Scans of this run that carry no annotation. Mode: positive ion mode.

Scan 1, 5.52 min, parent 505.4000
m/z	相対強度
59.0615	1000
149.0257	145
150.0279	109
167.0672	58
227.1440	30
392.2955	157
427.3607	255
445.3783	209
447.3822	84
457.3770	63
470.3720	64

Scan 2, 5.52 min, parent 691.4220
m/z	相対強度
124.9987	21
184.0716	1000
185.0749	344
186.0763	153
301.1380	257
413.2659	704
673.5615	46

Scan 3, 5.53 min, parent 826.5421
m/z	相対強度
184.0725	8
621.4888	9
643.4701	130
767.4637	147
808.5846	33
826.5390	1000

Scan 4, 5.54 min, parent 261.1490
m/z	相対強度
98.9743	1000
99.9753	37
141.0046	109
158.9944	647
159.0344	92
159.9966	232
180.9785	148
200.0204	156
201.0278	156

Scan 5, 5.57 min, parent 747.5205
m/z	相対強度
184.0726	94
300.1824	20
301.1395	1000
469.3673	589
575.5051	37
689.5600	367
747.5195	790

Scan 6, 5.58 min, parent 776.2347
m/z	相対強度
184.0720	45
223.0634	44
281.0492	99
297.0801	51
341.0171	85
355.0709	295
371.1003	298
429.0889	148
445.1201	177
503.1057	91
593.4559	310
717.4434	356
741.1940	131
776.2344	1000

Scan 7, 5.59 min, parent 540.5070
m/z	相対強度
59.0616	166
88.1118	62
89.1160	23
261.1068	67
327.1963	16
450.2884	19
453.3883	44
482.2586	32
505.4825	27
505.5120	27
523.4376	27
523.4722	34
523.5350	47
540.5109	1000

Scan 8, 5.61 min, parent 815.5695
m/z	相対強度
184.0726	36
219.1734	242
233.1907	96
626.5287	24
643.4682	29
755.5380	15
756.4594	17
757.5679	21
767.4723	18
798.5479	68
802.5413	19
803.5378	22
804.5555	209
815.5588	1000

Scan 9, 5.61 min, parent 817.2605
m/z	相対強度
59.0626	52
179.1058	208
184.0736	201
219.1731	516
470.2292	123
582.3528	73
582.3765	75
688.3948	123
698.4490	53
730.5439	903
744.4474	55
800.5276	391
806.5532	88
817.2649	1000

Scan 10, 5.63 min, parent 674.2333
m/z	相対強度
353.2439	62
371.2606	33
389.2613	63
557.1693	27
614.1841	630
616.1758	1000
638.1661	25
674.2318	200

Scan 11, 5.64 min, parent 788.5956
m/z	相対強度
184.0720	123
730.5417	1000

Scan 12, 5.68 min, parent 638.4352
m/z	相対強度
88.1115	178
271.2040	27
279.1174	25
335.1740	21
453.1166	34
509.1870	149
565.2515	130
621.3096	894
638.4312	1000

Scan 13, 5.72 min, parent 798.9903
m/z	相対強度
149.0262	361
184.0721	552
219.1728	68
391.2812	1000
391.2995	486
392.2839	424
408.3085	124
496.3573	307
719.4440	164
739.4506	125
740.5871	125
780.5491	299
781.6161	128
795.5018	216

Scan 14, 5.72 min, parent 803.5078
m/z	相対強度
203.1418	28
204.1450	20
219.1734	1000
220.1768	892
221.1798	343
620.4730	110
730.4709	86
744.4669	139
786.5345	507
800.9905	32

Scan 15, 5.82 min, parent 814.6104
m/z	相対強度
184.0722	108
755.4637	21
756.5564	1000
780.5574	26
781.5590	21
814.6035	286

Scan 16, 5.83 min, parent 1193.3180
m/z	相対強度
703.5731	105
704.5759	59
725.5573	235
726.5587	193
727.5655	58
778.5333	119
802.5249	71
802.5550	49
828.5511	140
829.5719	52
830.5719	62
852.5454	145
853.5511	108
1193.3323	1000

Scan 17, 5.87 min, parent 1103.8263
m/z	相対強度
542.4861	37
666.4830	116
667.4802	32
667.4952	37
703.5737	246
704.5611	62
725.5622	1000
726.5654	346
727.5602	40
778.5349	133
778.5682	42
779.5167	36
806.5705	63
1103.8342	917

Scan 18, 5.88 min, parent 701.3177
m/z	相対強度
119.0843	23
184.0727	1000
265.2727	34
413.3195	85
416.3278	128
597.3541	204
684.4243	437
684.4797	55

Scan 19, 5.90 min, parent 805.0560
m/z	相対強度
146.9803	101
184.0726	478
185.0742	54
465.2407	57
599.5046	151
600.5046	119
621.4855	787
622.4861	776
745.4713	819
746.4808	1000
781.5692	52
782.5723	237
784.5592	59
802.5325	84

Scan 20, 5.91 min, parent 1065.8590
m/z	相対強度
184.0709	184
666.4846	149
703.5586	270
703.5810	1000
704.5917	162
725.5254	58
725.5623	587
725.5897	247
726.5623	97
782.5868	60
806.5646	102
806.5994	61
828.5468	83
1065.8558	569

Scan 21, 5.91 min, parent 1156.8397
m/z	相対強度
184.0702	62
666.4832	67
703.5768	400
725.5516	1000
726.5669	291
727.5726	38
782.5786	129
804.5535	379
805.5573	209
806.5605	165
807.5798	38
828.5460	175
828.5780	57
1156.8480	770

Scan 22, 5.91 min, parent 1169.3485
m/z	相対強度
703.5786	397
704.5591	66
704.5864	134
725.5554	760
726.5612	460
727.5561	91
804.5578	109
806.5597	197
807.5612	74
828.5518	156
828.5798	125
829.5535	294
830.5499	114
1169.3423	1000

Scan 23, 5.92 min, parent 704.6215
m/z	相対強度
124.9995	40
184.0728	1000
185.0757	388
686.5710	113
702.3336	58

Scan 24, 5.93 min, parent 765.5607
m/z	相対強度
184.0731	258
542.4972	73
621.4879	73
624.5104	85
666.4798	148
667.4928	109
706.5408	176
707.5471	812
725.5591	660
726.5646	490
746.4796	83
756.5573	277
757.5576	270
765.5650	1000

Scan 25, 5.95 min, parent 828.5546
m/z	相対強度
623.5060	10
645.4880	120
769.4814	136
770.5657	7
825.9105	6
828.5557	1000

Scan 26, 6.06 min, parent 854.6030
m/z	相対強度
184.0723	91
649.5221	69
671.5025	917
795.4957	1000
796.5812	120

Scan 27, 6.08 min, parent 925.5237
m/z	相対強度
184.0731	58
343.2000	17
627.5410	74
806.5801	123
807.5720	634
808.5838	111
810.5671	19
829.5500	21
925.5237	1000

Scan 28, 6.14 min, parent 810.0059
m/z	相対強度
124.9994	37
184.0728	1000
185.0756	381
186.0773	235
187.0796	33
806.5701	26
807.0009	49

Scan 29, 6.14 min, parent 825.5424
m/z	相対強度
184.0733	21
478.3301	125
550.3326	123
551.3310	17
623.5056	45
661.4246	11
697.4229	40
697.9303	10
785.4501	22
806.5740	66
807.5782	31
808.5787	15
809.5928	10
825.5458	1000

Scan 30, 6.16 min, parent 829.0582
m/z	相対強度
146.9811	51
184.0732	31
623.5088	86
624.5072	87
645.4871	800
646.4904	817
769.4807	749
770.4833	1000
806.5671	37
807.5754	50
826.9155	35
829.0551	125

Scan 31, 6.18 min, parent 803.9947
m/z	相対強度
146.9804	23
184.0729	422
185.0760	49
599.5018	46
621.4865	516
745.4807	581
758.5709	63
782.5721	809
783.5753	1000
784.5779	386
801.9786	21

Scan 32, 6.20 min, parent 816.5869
m/z	相対強度
184.0731	232
627.5363	62
758.5729	1000
782.5724	324
783.5762	286
804.5552	23

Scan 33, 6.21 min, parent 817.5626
m/z	相対強度
184.0728	148
185.0770	23
628.5355	40
758.5723	127
759.5749	1000
782.5773	36
783.5748	84
784.5794	52
785.5826	22

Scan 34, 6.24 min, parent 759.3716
m/z	相対強度
86.0970	41
124.9993	95
184.0721	1000
184.8561	26
184.9606	57
185.0746	346
496.3392	33
497.3450	41
576.5085	25
757.1556	163
759.3635	20

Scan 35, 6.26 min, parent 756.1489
m/z	相対強度
184.0707	1000
185.0657	34
185.0801	51
615.5289	62
615.5552	31

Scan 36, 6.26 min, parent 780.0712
m/z	相対強度
146.9810	62
184.0721	435
185.0753	56
465.2421	34
575.4935	93
575.5161	53
597.4826	654
721.4795	864
758.5664	695
759.5748	1000
760.5797	423
778.0726	38

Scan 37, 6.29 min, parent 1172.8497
m/z	相対強度
184.0750	128
758.5670	520
759.5484	76
759.5783	60
780.5532	876
781.5646	430
782.5699	712
783.5742	252
804.5531	1000
805.5587	468
806.5580	115
808.5801	69
830.5708	223
1172.8484	630

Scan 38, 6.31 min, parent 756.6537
m/z	相対強度
184.0734	1000
185.0766	58
615.5364	89

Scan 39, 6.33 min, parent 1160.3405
m/z	相対強度
184.0728	73
721.4741	89
722.5013	31
745.4704	38
758.5729	522
759.5580	30
759.5911	49
780.5544	1000
781.5583	421
782.5688	352
783.5685	43
804.5572	442
805.5601	42
1160.3412	667

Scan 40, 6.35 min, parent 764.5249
m/z	相対強度
579.5367	373
623.5060	1000
764.5297	922

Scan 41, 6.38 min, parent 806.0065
m/z	相対強度
146.9808	51
184.0729	859
185.0754	38
601.5245	103
622.4930	35
623.5016	578
746.4816	26
747.4963	760
747.5817	61
780.5546	58
781.5587	40
784.5876	826
785.5940	1000
786.5957	253

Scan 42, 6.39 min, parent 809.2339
m/z	相対強度
124.9992	51
184.0726	1000
185.0755	265
807.0062	98

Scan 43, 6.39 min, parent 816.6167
m/z	相対強度
184.0729	136
758.5748	1000
808.5854	95
816.6108	574

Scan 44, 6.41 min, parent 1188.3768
m/z	相対強度
184.0714	73
748.4936	25
782.5612	36
784.5845	1000
785.5906	414
786.5988	104
805.5672	23
806.5728	583
807.5781	580
808.5811	454
809.5668	30
809.6001	47
810.5846	23
1188.3680	584

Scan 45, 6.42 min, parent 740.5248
m/z	相対強度
313.2749	106
599.5056	1000
740.5256	680

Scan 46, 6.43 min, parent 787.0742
m/z	相対強度
124.9991	39
184.0729	1000
185.0759	306
186.0772	143
784.0825	31
784.5917	23

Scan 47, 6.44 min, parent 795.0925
m/z	相対強度
184.0714	261
601.5229	29
623.5043	77
747.4935	103
758.5789	50
780.5585	26
781.5628	27
782.5710	89
783.5781	66
784.5892	1000
785.5925	250
786.5959	257
787.5972	172
788.6042	62

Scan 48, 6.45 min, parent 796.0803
m/z	相対強度
124.9976	21
184.0724	1000
623.5053	70
624.5054	49
747.4984	88
748.5000	70
784.5898	720
785.5942	642
786.6039	26
794.0496	37
796.0798	138

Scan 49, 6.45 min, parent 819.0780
m/z	相対強度
184.0726	810
636.5116	123
647.4962	120
747.4963	156
748.5043	127
760.4996	242
771.4874	123
784.5909	663
785.5977	855
786.5992	430
806.5710	1000
807.5797	768
808.5922	112
819.0744	751

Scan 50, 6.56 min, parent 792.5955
m/z	相対強度
184.0729	202
651.5364	43
734.5720	491
792.5939	1000

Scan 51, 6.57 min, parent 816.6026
m/z	相対強度
184.0724	118
185.0743	7
605.5520	10
675.5366	22
697.4799	6
756.5529	67
757.4895	8
758.5719	221
759.5704	22
760.5781	108
816.6006	1000

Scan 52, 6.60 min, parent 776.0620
m/z	相対強度
184.0716	960
185.0757	237
186.0773	281
698.4939	179
734.5508	190
744.5760	213
756.5506	809
757.5585	1000
761.5726	218
761.6116	236
768.6041	229
769.5948	458
773.5973	253
776.0588	856

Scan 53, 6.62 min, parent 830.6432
m/z	相対強度
184.0717	100
647.5042	43
771.4993	54
772.5870	1000

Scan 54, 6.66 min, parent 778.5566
m/z	相対強度
184.0722	212
264.2685	36
478.3322	39
579.5370	1000
580.5561	23
598.5458	43
609.5239	25
637.5218	461
743.6158	78
760.6049	275
761.5941	191
762.5966	66
773.5784	26
774.6078	45

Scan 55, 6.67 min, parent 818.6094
m/z	相対強度
184.0727	155
760.5878	1000
818.6183	594

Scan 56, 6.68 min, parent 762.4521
m/z	相対強度
86.0967	29
124.9998	71
184.0727	1000
185.0754	560
186.0772	328
497.3466	26
498.3484	24
760.1633	152

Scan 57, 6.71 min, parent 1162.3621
m/z	相対強度
599.5005	42
723.4977	86
760.5875	45
770.6014	35
782.5674	1000
783.5682	111
1162.3599	629

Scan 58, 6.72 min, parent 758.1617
m/z	相対強度
124.9996	22
184.0729	1000
185.0755	58
740.6208	30

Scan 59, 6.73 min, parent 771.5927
m/z	相対強度
184.0731	979
185.0751	129
577.5203	31
599.5008	82
723.4979	132
760.5897	1000
761.5873	57
769.1569	28

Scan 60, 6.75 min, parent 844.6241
m/z	相対強度
184.0724	319
185.0754	33
761.5932	140
786.6044	612
834.6072	468
835.6093	1000
836.6133	957
837.6111	405
844.6284	949

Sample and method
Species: Mus musculus
Sample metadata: time: 24 weeks of age; strain: C57BL/6; material: plasma; treatment: high-fat diet plus streptozotocin
Title: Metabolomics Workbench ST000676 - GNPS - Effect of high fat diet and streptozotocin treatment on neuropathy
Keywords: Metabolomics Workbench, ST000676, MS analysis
